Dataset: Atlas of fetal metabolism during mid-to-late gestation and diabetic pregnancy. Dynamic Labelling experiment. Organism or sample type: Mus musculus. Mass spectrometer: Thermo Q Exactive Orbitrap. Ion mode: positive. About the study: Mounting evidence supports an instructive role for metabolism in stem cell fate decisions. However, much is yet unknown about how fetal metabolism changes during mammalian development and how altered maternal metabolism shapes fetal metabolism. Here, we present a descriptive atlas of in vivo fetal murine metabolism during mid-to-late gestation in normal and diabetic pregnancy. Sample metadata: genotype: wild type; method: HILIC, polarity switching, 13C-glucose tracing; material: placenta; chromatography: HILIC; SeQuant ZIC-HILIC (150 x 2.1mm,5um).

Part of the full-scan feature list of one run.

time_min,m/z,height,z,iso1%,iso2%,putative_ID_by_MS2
2.00,212.1641,1.0e6,-,-,-,
2.00,224.1641,6.1e5,-,-,-,
2.00,170.1537,5.4e5,-,-,-,
2.00,79.0217,3.5e5,-,-,-,
2.00,207.1376,2.7e5,-,-,-,
2.00,315.1331,2.1e5,-,-,-,
2.05,201.1594,1.3e7,1,11,-,
2.05,184.1330,8.0e6,1,11,-,
2.05,156.1381,1.4e6,-,-,-,
2.05,138.1275,1.2e6,-,-,-,
2.05,170.1173,1.1e6,-,-,-,
2.05,192.1592,7.0e5,1,11,-,
2.05,121.1012,6.0e5,-,-,-,
2.05,166.1224,5.2e5,-,-,-,
2.05,139.1115,5.1e5,-,-,-,
2.05,203.1387,5.0e5,-,-,-,
2.05,142.1225,3.4e5,-,-,-,
2.05,239.1481,2.3e5,-,-,-,
2.05,195.1225,2.0e5,-,-,-,
2.05,167.1064,2.0e5,-,-,-,
2.05,217.1541,2.0e5,-,-,-,
2.05,149.0959,1.8e5,-,-,-,
2.05,198.1486,1.7e5,-,-,-,
2.05,188.1278,1.6e5,-,-,-,
2.05,135.0803,1.6e5,-,-,-,
2.05,229.1542,1.5e5,-,-,-,
2.05,120.0808,1.3e5,-,-,-,
2.05,150.0581,1.3e5,-,-,-,
2.05,174.1122,1.3e5,-,-,-,
2.05,107.0857,1.2e5,-,-,-,
2.05,125.0961,1.2e5,-,-,-,
2.10,212.0947,1.2e7,1,7,4,
2.10,171.1125,1.1e6,-,-,-,C8H15N2O2+
2.10,234.0765,9.4e5,1,7,5,
2.10,104.0708,2.9e5,-,-,-,C4H10NO2+
2.10,250.0503,2.0e5,-,-,-,
2.10,194.0844,1.6e5,-,-,-,
2.10,233.1490,1.6e5,-,-,-,
2.10,124.1121,1.5e5,-,-,-,
2.15,114.0914,5.0e5,1,6,-,
2.15,258.1693,1.7e5,1,17,-,
2.15,174.0217,1.6e5,1,7,6,
2.15,193.0944,1.4e5,-,-,-,
2.26,181.0257,3.5e5,-,-,-,
2.37,298.0960,5.6e5,1,11,4,5'-methylthioadenosine; C11H15N5O3S [M+H]+
2.64,123.0552,1.8e7,1,7,-,
2.69,112.1122,6.4e6,1,0,-,C7H14N+
2.69,113.1155,4.7e5,-,-,-,
2.69,154.0495,1.4e5,1,9,-,
2.74,153.0655,1.1e6,1,8,-,C7H8N2O2 [M+H]+
2.91,121.0397,1.2e5,1,8,-,
2.96,246.1693,7.0e5,1,12,-,
2.96,202.1798,2.4e5,1,10,-,
2.96,233.1491,1.4e5,1,11,-,
3.01,242.0992,2.4e5,1,10,-,
3.01,142.0861,1.9e5,1,7,-,C7H12NO2+
3.01,168.0653,1.2e5,1,7,-,
3.07,240.1012,1.4e5,1,14,-,
3.12,151.0612,1.1e5,-,-,-,
3.23,232.1538,8.5e5,1,11,2,C11H22NO4+
3.23,162.1486,1.6e5,-,-,-,
3.34,134.0269,7.3e5,1,4,-,
3.34,88.0219,1.8e5,1,4,5,
3.39,268.1033,1.0e6,1,11,1,
3.39,171.1489,4.8e5,1,8,-,
3.50,191.0481,5.7e5,1,6,5,C6H11N2O3S+
3.50,88.0219,1.7e5,-,-,-,
3.55,276.1798,5.6e5,1,14,1,CAR 6:0;O; C13H25NO5 [M+H]+
3.55,141.0655,2.5e5,-,-,-,C6H9N2O2+
3.60,220.1175,2.4e6,1,9,1,pantothenic acid; C9H17NO5 [M+H]+
3.60,202.1070,1.1e5,1,11,-,
3.66,136.0616,6.3e5,1,6,-,
3.82,114.0663,2.6e6,1,4,-,
3.87,166.0723,3.1e5,1,7,-,
3.93,218.1382,2.2e6,1,13,1,
3.93,121.0841,5.7e5,1,5,-,
3.93,79.0217,3.7e5,-,-,-,
3.93,132.1017,1.9e5,-,-,-,
3.93,226.0816,1.3e5,1,13,-,
3.93,158.1242,1.2e5,-,-,-,
4.04,158.1173,1.7e7,1,8,-,
4.04,120.0808,8.6e6,1,9,-,C8H10N+
4.04,166.0859,7.8e6,1,10,-,C9H11NO2 [M+H]+
4.04,145.1056,4.6e5,-,-,-,
4.04,103.0545,4.4e5,1,9,-,
4.04,141.0656,3.5e5,1,9,-,C6H9N2O2+
4.04,318.1902,2.1e5,1,16,-,C15H28NO6+
4.04,294.1538,2.0e5,1,12,-,
4.04,114.0551,2.0e5,-,-,-,
4.04,149.0594,1.8e5,1,9,-,
4.09,171.1125,6.5e5,-,-,-,C8H15N2O2+
4.09,241.1540,1.7e5,1,13,-,
4.09,118.0652,1.5e5,-,-,-,
4.09,131.0491,1.1e5,1,11,-,
4.20,137.0456,7.2e6,1,6,-,
4.20,88.0761,6.6e5,-,-,-,
4.20,112.0507,5.3e5,1,4,-,
4.20,144.0951,2.5e5,-,-,-,
4.20,145.0492,2.4e5,-,-,-,
4.20,200.1279,1.6e5,-,-,-,
4.26,79.0217,4.2e5,-,-,-,
4.26,204.0435,3.1e5,1,7,-,
4.31,132.1017,5.5e6,1,7,-,
4.31,86.0968,2.3e6,-,-,-,
4.31,119.0895,8.4e5,-,-,-,
4.31,145.0989,1.5e5,-,-,-,
4.31,204.1371,1.3e5,-,-,-,
4.31,219.0971,1.2e5,-,-,-,
4.31,85.0277,1.1e5,-,-,-,
4.31,204.1079,1.1e5,-,-,-,
4.36,162.0757,2.8e6,1,7,-,Glutamic acid gamma methyl ester; C6H11NO4 [M+H]+
4.36,262.1642,1.9e6,1,13,-,CAR 5:0;O; C12H23NO5 [M+H]+
4.36,145.0492,6.9e5,1,8,-,
4.36,116.0708,4.9e5,1,8,-,C5H10NO2+
4.36,204.1126,4.3e5,-,-,-,
4.36,204.1147,3.8e5,-,-,-,
4.36,178.0859,3.0e5,-,-,-,
4.36,144.0958,2.9e5,-,-,-,
4.36,205.1202,2.1e5,-,-,-,
4.36,159.0273,1.7e5,-,-,-,
4.41,204.1226,7.1e7,1,11,6,C9H18NO4+
4.41,144.1016,3.8e7,1,8,-,C7H14NO2+
4.41,209.0915,4.7e5,1,11,-,Kynurenine; C10H12N2O3 [M+H]+
4.41,186.1120,3.7e5,-,-,-,C9H16NO3+
4.41,85.0289,2.5e5,-,-,-,
4.41,192.0651,2.3e5,-,-,-,C10H10NO3+
4.41,85.0279,1.5e5,-,-,-,
4.47,130.0496,5.6e5,-,-,-,
4.47,136.0755,1.1e5,-,-,-,
4.52,86.0968,2.4e6,1,6,-,
4.57,261.1802,9.2e5,-,-,-,C12H25N2O4+
4.57,118.0774,4.8e5,-,-,-,
4.62,118.0816,4.1e6,-,-,-,
4.62,118.0802,1.6e6,-,-,-,
4.62,118.0788,7.0e5,-,-,-,
4.62,118.1006,6.6e5,-,-,-,
4.62,193.1544,1.6e5,-,-,-,
4.67,132.1017,4.0e6,-,-,-,
4.67,140.0680,3.0e5,-,-,-,
4.67,303.1904,1.8e5,-,-,-,
4.72,321.2011,2.2e6,1,15,7,
4.72,257.1464,9.4e5,-,-,-,C10H22N2NaO4+
4.72,118.0726,6.3e5,-,-,-,
4.72,235.1524,3.1e5,-,-,-,
4.72,235.1548,2.4e5,-,-,-,
4.72,112.1144,1.1e5,-,-,-,
4.78,438.2797,1.3e5,-,-,-,
4.83,235.1647,4.6e7,1,11,1,
4.83,118.0907,4.6e6,1,4,65,
4.83,118.0932,1.3e6,1,15,67,
4.83,118.0992,6.8e5,-,-,-,
4.83,352.2431,6.4e5,1,19,-,
4.83,469.3217,2.3e5,-,-,-,
4.83,119.0929,2.1e5,-,-,-,
4.83,491.3034,1.9e5,-,-,-,
4.83,156.0417,1.4e5,-,-,-,
4.89,118.0862,6.9e8,1,0,-,
4.89,119.0895,3.8e7,1,2,1,
4.89,236.1618,3.2e5,-,-,-,
4.89,235.1745,2.6e5,-,-,-,
4.94,118.0919,2.0e6,1,10,6,
4.94,150.0580,1.5e6,-,-,-,Methionine; C5H11NO2S [M+H]+
4.94,133.0316,8.4e5,-,-,-,
4.94,118.0945,6.5e5,-,-,-,
4.94,118.0973,4.1e5,-,-,-,
4.94,104.0532,3.5e5,-,-,-,
4.94,118.0672,3.2e5,-,-,-,
4.94,138.0489,1.2e5,-,-,-,
4.99,119.0836,2.0e6,-,-,-,
4.99,291.0693,2.1e5,-,-,-,
5.04,248.1486,3.4e6,1,12,-,CAR 4:0;O; C11H21NO5 [M+H]+
5.04,188.0703,3.3e6,1,12,-,
5.04,269.0875,2.0e5,-,-,-,
5.04,118.0685,2.0e5,-,-,-,
5.04,146.0598,1.9e5,-,-,-,
5.04,144.0806,1.3e5,-,-,-,
5.04,159.0915,1.1e5,-,-,-,
5.04,227.0785,1.1e5,-,-,-,
5.09,205.0968,1.6e6,1,12,-,C11H13N2O2+
5.15,138.0548,4.3e6,1,6,2,
5.15,139.0500,1.6e6,1,6,-,
5.15,162.1122,2.2e5,-,-,-,C7H16NO3+
5.15,166.0860,1.9e5,-,-,-,
5.15,276.1951,1.3e5,-,-,-,
5.20,112.0508,8.8e5,1,4,-,
5.20,244.0923,1.6e5,-,-,-,
5.20,217.0679,1.4e5,1,8,-,
5.20,261.1438,1.2e5,1,10,-,
5.20,194.0478,1.2e5,1,8,-,
5.31,124.0869,2.5e5,-,-,-,
5.31,204.0863,1.3e5,1,6,-,
5.38,72.0813,1.5e6,1,6,-,
5.38,148.0966,4.4e5,1,6,-,Hydroxyisoleucine; C6H13NO3 [M+H]+
5.38,188.1278,2.0e5,1,10,-,
5.43,212.0946,9.7e6,1,8,5,C7H18NO4S+
5.43,104.0709,9.4e5,1,4,-,C4H10NO2+
5.43,152.0565,6.2e5,-,-,-,C5H6N5O+
5.43,127.0502,4.3e5,1,5,-,C5H7N2O2+
5.48,130.0862,9.0e5,1,7,-,C6H12NO2+
5.53,170.0921,1.8e6,1,7,-,C7H12N3O2+
5.53,72.0814,1.6e6,1,6,-,
5.53,124.0869,3.9e5,-,-,-,C6H10N3+
5.53,166.0721,3.0e5,1,7,-,C6H8N5O+
5.53,194.0843,1.3e5,1,10,5,
5.53,282.1189,1.1e5,1,13,-,
5.59,176.1278,4.0e5,1,8,-,C8H18NO3+
5.59,240.1085,2.3e5,1,10,-,
5.59,203.1387,1.4e5,1,9,-,
5.59,234.1330,1.3e5,1,14,-,
5.64,224.1123,6.9e5,1,10,2,C8H18NO6+
5.64,216.1226,1.3e5,1,12,-,
5.64,246.0943,1.1e5,-,-,-,
5.70,79.0217,4.4e5,-,-,-,
5.70,116.0659,2.3e5,1,5,-,
5.70,192.1226,1.5e5,1,10,-,
5.75,118.0862,9.2e6,-,-,-,
5.75,116.0750,2.4e5,-,-,-,
5.75,116.0741,1.3e5,-,-,-,
5.75,230.1325,1.1e5,-,-,-,
5.81,116.0707,4.3e7,1,0,-,
5.81,117.0740,2.5e6,1,6,1,
5.81,123.0440,2.6e5,-,-,-,
5.81,284.0981,2.4e5,-,-,-,
5.81,306.0798,1.2e5,1,11,-,
5.87,160.0967,3.1e6,1,6,-,
5.87,70.0657,9.3e5,1,6,-,
5.87,130.1589,4.9e5,-,-,-,
5.87,116.0679,4.2e5,1,3,18,
5.87,115.0504,4.0e5,1,5,-,
5.87,133.0606,2.6e5,-,-,-,
5.87,90.0553,1.4e5,-,-,-,
5.92,146.0809,8.5e5,-,-,-,
5.92,123.0440,4.9e5,-,-,-,
5.92,147.0437,3.4e5,-,-,-,
5.92,189.1230,3.3e5,-,-,-,
5.92,143.0814,2.8e5,-,-,-,
5.92,100.0760,1.3e5,-,-,-,
5.92,226.0444,1.2e5,-,-,-,
5.98,182.0808,3.6e6,1,9,-,C9H12NO3+
5.98,165.0541,1.9e6,1,9,-,
5.98,136.0755,1.8e6,1,9,-,
5.98,119.0492,3.7e5,-,-,-,
5.98,174.1482,1.4e5,-,-,-,
6.02,102.0915,1.0e6,-,-,-,C5H12NO+
6.02,122.0811,9.1e5,-,-,-,
6.02,162.1346,5.7e5,-,-,-,
6.02,190.1435,2.6e5,-,-,-,
6.08,162.0987,6.4e5,-,-,-,
6.08,160.1253,6.3e5,-,-,-,
6.08,162.0889,5.4e5,-,-,-,
6.08,162.0854,1.6e5,-,-,-,
6.13,162.1178,3.7e6,1,9,30,
6.13,162.1232,1.0e6,-,-,-,
6.13,160.1229,2.2e5,-,-,-,
6.18,163.1095,2.9e6,-,-,-,
6.18,162.1212,2.0e6,1,17,55,
6.18,162.1253,6.0e5,-,-,-,
6.18,321.2376,5.7e5,-,-,-,
6.18,162.0906,5.1e5,-,-,-,
6.18,162.0938,2.8e5,-,-,-,
6.18,85.0273,1.4e5,-,-,-,
6.18,85.0284,1.2e5,-,-,-,
6.22,162.1121,7.6e8,1,8,1,C7H16NO3+
6.22,323.2167,1.4e6,1,12,-,C14H31N2O6+
6.22,102.0916,1.2e6,-,-,-,
6.22,103.0392,6.7e5,-,-,-,
6.22,166.0523,5.8e5,-,-,-,
6.22,160.1422,4.4e5,-,-,-,
6.22,79.0217,4.0e5,-,-,-,
6.22,85.0260,1.3e5,-,-,-,
6.22,147.1143,1.2e5,-,-,-,
6.27,160.1332,1.5e8,1,9,-,
6.27,162.1049,5.4e6,-,-,-,
6.27,162.1027,2.0e6,-,-,-,
6.27,162.1008,1.0e6,-,-,-,
6.27,161.1299,5.3e5,-,-,-,
6.27,101.0600,2.4e5,-,-,-,
6.32,146.1174,2.5e7,1,8,1,C7H16NO2+
6.32,144.1019,1.4e6,1,10,-,
6.32,160.1265,1.1e6,-,-,-,
6.32,160.1387,8.9e5,-,-,-,
6.32,113.1156,3.1e5,-,-,-,
6.37,175.1073,1.9e6,-,-,-,
6.37,169.0352,4.2e5,-,-,-,
6.37,112.0759,1.8e5,-,-,-,
6.37,247.1284,1.3e5,-,-,-,
6.37,203.1388,1.1e5,-,-,-,
6.42,247.0572,5.1e5,-,-,-,
6.42,104.0709,4.5e5,-,-,-,
6.42,269.0391,1.2e5,-,-,-,
6.47,212.0948,1.7e7,-,-,-,C7H18NO4S+
6.47,118.0864,3.5e6,1,5,-,
6.47,214.0905,7.6e5,-,-,-,
6.47,171.1125,7.4e5,1,7,-,C8H15N2O2+
6.47,100.0760,2.7e5,-,-,-,
6.47,276.1548,2.1e5,-,-,-,
6.47,162.0762,1.9e5,-,-,-,
6.47,239.1385,1.7e5,1,8,-,
6.47,276.1953,1.6e5,1,17,-,
6.47,194.0844,1.5e5,-,-,-,
6.47,198.0967,1.5e5,-,-,-,
6.47,163.0600,1.3e5,-,-,-,
6.53,205.0681,5.3e5,1,7,-,
6.53,259.0920,3.0e5,-,-,-,
6.53,168.0764,2.0e5,-,-,-,
6.53,264.1072,1.3e5,1,13,-,
6.53,178.1070,1.2e5,-,-,-,
6.58,234.0766,7.6e5,1,6,5,
6.58,203.0524,3.2e5,1,8,-,
6.58,262.1280,2.1e5,1,11,-,
6.58,250.0505,2.0e5,-,-,-,
6.58,114.0915,1.7e5,-,-,-,
6.58,233.0628,1.2e5,-,-,-,
6.58,88.0761,1.1e5,-,-,-,
6.63,229.1179,2.4e5,1,12,-,
6.63,134.0811,2.2e5,-,-,-,
6.63,148.0967,1.7e5,-,-,-,
6.63,241.1290,1.1e5,-,-,-,
6.68,102.0553,1.8e6,1,11,-,
6.68,252.1073,1.4e6,1,12,2,C9H18NO7+
6.68,176.1279,1.0e6,1,9,-,C8H18NO3+
6.68,74.0606,7.1e5,1,9,-,
6.68,304.0996,3.8e5,1,12,-,
6.68,263.0733,1.7e5,1,10,-,
6.68,248.1124,1.5e5,1,11,-,
6.68,90.0554,1.3e5,-,-,-,
6.74,282.1177,1.5e6,1,11,2,
6.74,213.0981,1.3e6,1,10,2,
6.74,234.0967,5.4e5,1,10,-,
6.74,288.1378,2.2e5,1,4,-,
6.74,314.0838,1.9e5,1,13,-,
6.74,84.0449,1.4e5,-,-,-,
6.74,212.0842,1.1e5,-,-,-,
6.79,120.0656,1.3e7,1,4,1,C4H10NO3+
6.79,310.1125,2.4e6,1,11,3,C11H20NO9+
6.79,274.0912,2.3e6,1,11,1,C11H16NO7+
6.79,332.0943,1.8e6,1,12,5,
6.79,292.1020,1.3e6,1,11,-,
6.79,191.1024,4.2e5,-,-,-,
6.79,641.1998,3.5e5,1,25,-,
6.79,348.0682,2.3e5,1,10,-,
6.79,104.1072,1.4e5,-,-,-,
6.79,543.1818,1.3e5,1,18,-,
6.79,429.1704,1.1e5,-,-,-,
6.85,276.1906,2.9e5,1,13,-,
6.85,188.1027,1.4e5,-,-,-,
6.85,219.0473,1.1e5,-,-,-,
6.90,156.0766,2.3e7,1,7,-,histidine; C6H9N3O2 [M+H]+
6.90,110.0715,7.0e6,1,6,-,C5H8N3+
6.90,333.0854,7.2e5,1,13,-,
6.90,74.0606,5.5e5,1,12,-,
6.90,290.1339,4.1e5,1,10,-,
6.90,126.0217,3.1e5,-,-,-,
6.90,157.0737,2.3e5,-,-,-,
6.90,247.1394,1.3e5,-,-,-,
6.95,280.0912,8.7e5,-,-,-,C8H20NO6P [M+Na]+
6.95,318.1286,3.3e5,1,13,-,
6.95,266.1229,1.7e5,-,-,-,
7.00,132.0664,4.9e6,1,7,-,
7.00,198.1234,4.5e6,1,10,-,
7.00,104.1072,3.0e6,-,-,-,
7.00,154.1337,1.4e6,1,9,-,
7.00,336.0863,2.8e5,-,-,-,
7.00,86.0605,2.7e5,-,-,-,
7.00,108.0112,2.3e5,-,-,-,
7.05,362.0826,4.7e5,1,9,-,
7.05,446.1579,3.7e5,1,24,-,
7.05,258.0911,2.4e5,-,-,-,
7.05,361.0864,1.2e5,-,-,-,
7.05,515.2114,1.1e5,-,-,-,
7.10,90.0554,6.8e6,1,4,-,
7.10,132.0710,1.5e6,1,5,10,
7.10,258.0953,6.8e5,-,-,-,
7.10,184.0730,6.0e5,-,-,-,
7.10,258.1207,4.6e5,-,-,-,
7.10,79.0217,3.7e5,-,-,-,
7.10,215.0690,3.1e5,-,-,-,
7.10,258.1277,2.7e5,-,-,-,
7.10,132.0600,2.2e5,-,-,-,
7.10,93.0653,2.0e5,-,-,-,
7.10,148.0037,1.6e5,-,-,-,
7.10,258.1317,1.4e5,-,-,-,
7.10,283.1092,1.1e5,-,-,-,
7.15,132.0766,2.3e8,1,0,-,
7.15,258.1095,1.1e8,1,9,1,C8H21NO6P+
7.15,126.0220,4.3e7,1,2,4,
7.15,104.1072,3.2e6,1,5,-,
7.15,133.0736,2.7e6,1,6,-,
7.15,108.0116,2.0e6,-,-,-,
7.15,251.0361,1.5e6,-,-,-,
7.15,309.1283,9.3e5,1,14,-,C11H21N2O8+
7.15,284.1055,4.2e5,-,-,-,
7.15,501.0649,4.0e5,-,-,-,
7.15,259.1077,3.9e5,-,-,-,
7.15,127.0214,3.5e5,-,-,-,
7.15,124.9987,3.5e5,-,-,-,
7.15,376.0502,3.1e5,-,-,-,
7.15,389.1785,3.0e5,-,-,-,
7.15,626.0791,2.5e5,-,-,-,
7.15,115.0504,2.3e5,-,-,-,
